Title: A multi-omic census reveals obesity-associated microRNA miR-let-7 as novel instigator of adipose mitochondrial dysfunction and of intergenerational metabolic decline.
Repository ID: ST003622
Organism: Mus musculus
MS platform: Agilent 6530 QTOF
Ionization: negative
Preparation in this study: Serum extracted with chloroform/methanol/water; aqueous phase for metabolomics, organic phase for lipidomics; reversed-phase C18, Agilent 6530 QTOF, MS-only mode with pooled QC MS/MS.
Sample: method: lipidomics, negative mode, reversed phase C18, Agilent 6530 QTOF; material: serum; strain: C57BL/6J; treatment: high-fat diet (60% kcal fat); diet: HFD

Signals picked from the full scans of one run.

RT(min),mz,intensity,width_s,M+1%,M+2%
5.99,772.625,4.9e3,6,57,-
6.00,820.607,1.7e4,6,49,16
6.00,449.362,3.4e3,17,33,-
6.01,598.543,3.1e4,6,44,10
6.01,790.540,4.9e4,6,51,16
6.01,367.360,2.0e4,12,-,-
6.03,563.437,3.4e3,6,37,20
6.04,766.540,2.2e5,6,47,13
6.04,848.544,3.5e4,6,49,15
6.04,368.364,5.6e3,12,-,-
6.05,930.552,4.8e3,7,58,-
6.07,870.623,1.2e5,7,51,16
6.07,952.625,1.7e4,8,53,-
6.07,1034.626,6.0e3,8,58,31
6.07,582.547,4.5e3,6,44,-
6.08,642.568,8.5e3,6,45,13
6.09,700.530,5.2e3,7,47,-
6.10,473.402,4.0e4,12,35,-
6.12,561.453,4.0e3,6,40,-
6.13,858.623,9.3e3,7,57,-
6.14,844.636,1.6e4,13,-,-
6.15,843.659,1.9e4,7,-,-
6.19,928.626,1.8e4,9,55,23
6.20,846.623,1.3e5,8,51,15
6.20,1010.628,5.8e3,10,61,25
6.21,882.623,6.1e3,9,58,-
6.21,751.548,3.8e3,8,-,-
6.22,849.625,4.7e3,9,-,-
6.24,915.601,7.3e3,6,68,27
6.24,969.610,3.6e3,6,63,27
6.24,951.672,3.4e3,8,-,-
6.25,869.663,1.9e4,8,-,-
6.25,59.079,3.6e3,4,-,-
6.28,814.641,4.2e4,6,51,-
6.28,831.657,8.0e3,8,58,-
6.29,754.620,4.9e4,6,51,14
6.30,896.641,1.3e4,10,-,-
6.30,790.596,6.1e3,7,-,-
6.30,854.627,5.3e3,8,62,-
6.30,487.381,8.6e3,7,35,13
6.32,897.645,7.3e3,10,-,-
6.32,791.597,3.4e3,7,-,-
6.33,381.375,7.6e3,19,28,-
6.33,561.454,5.2e3,6,48,-
6.36,726.544,1.3e4,7,49,-
6.37,774.545,9.6e4,6,48,-
6.37,744.555,9.3e3,7,48,16
6.37,857.670,7.5e3,8,54,-
6.37,938.554,4.5e3,6,53,-
6.38,856.549,1.5e4,6,55,-
6.40,832.549,1.2e4,6,56,-
6.41,750.545,6.9e4,6,46,-
6.42,728.560,1.5e4,7,46,13
6.42,818.641,3.5e3,5,-,-
6.42,914.551,3.4e3,5,-,-
6.43,248.964,4.3e3,18,-,-
6.44,816.651,1.7e4,7,59,-
6.44,940.577,4.4e3,5,45,-
6.45,776.560,7.8e4,7,48,-
6.45,858.566,1.4e4,7,56,-
6.47,624.558,1.5e4,7,42,19
6.47,834.563,1.1e4,7,54,16
6.48,752.560,6.0e4,6,43,13
6.48,954.642,4.9e3,12,55,-
6.49,872.639,2.4e4,13,57,18
6.51,621.475,6.9e3,15,39,13
6.52,924.670,3.5e3,8,-,-
6.53,844.647,5.2e3,8,-,-
6.53,895.632,4.9e3,8,-,-
6.54,842.670,2.5e4,6,50,-
6.54,780.635,3.1e4,7,52,14
6.54,840.656,2.3e4,8,57,-
6.54,896.640,1.8e4,7,56,26
6.54,922.658,7.7e3,9,51,-
6.54,978.642,3.6e3,7,56,-
6.58,920.642,6.1e3,11,66,-
6.59,605.479,2.7e4,6,40,10
6.59,927.678,1.7e4,7,64,22
6.59,1009.680,6.6e3,8,66,-
6.59,845.675,9.4e4,7,51,15
6.59,771.637,3.9e3,8,51,-
6.59,1091.683,3.5e3,8,74,35
6.60,778.574,1.6e4,7,48,-
6.60,860.583,3.4e3,3,-,-
6.61,806.651,1.8e4,6,57,19
6.61,866.672,1.4e4,6,53,-
6.64,860.676,6.0e3,7,57,-
6.65,800.662,3.9e4,6,53,16
6.65,768.636,2.2e4,6,52,17
6.65,828.658,1.9e4,7,56,-
6.65,882.639,6.1e3,7,61,30
6.65,942.683,4.1e3,7,66,34
6.66,914.657,4.9e3,7,55,-
6.66,910.659,4.7e3,8,63,-
6.67,871.691,6.1e4,7,57,18
6.67,953.694,1.1e4,8,59,20
6.67,848.646,7.9e3,8,60,31
6.68,1035.696,4.8e3,7,69,-
6.70,798.648,6.4e3,7,49,-
6.70,626.570,5.9e3,7,48,-
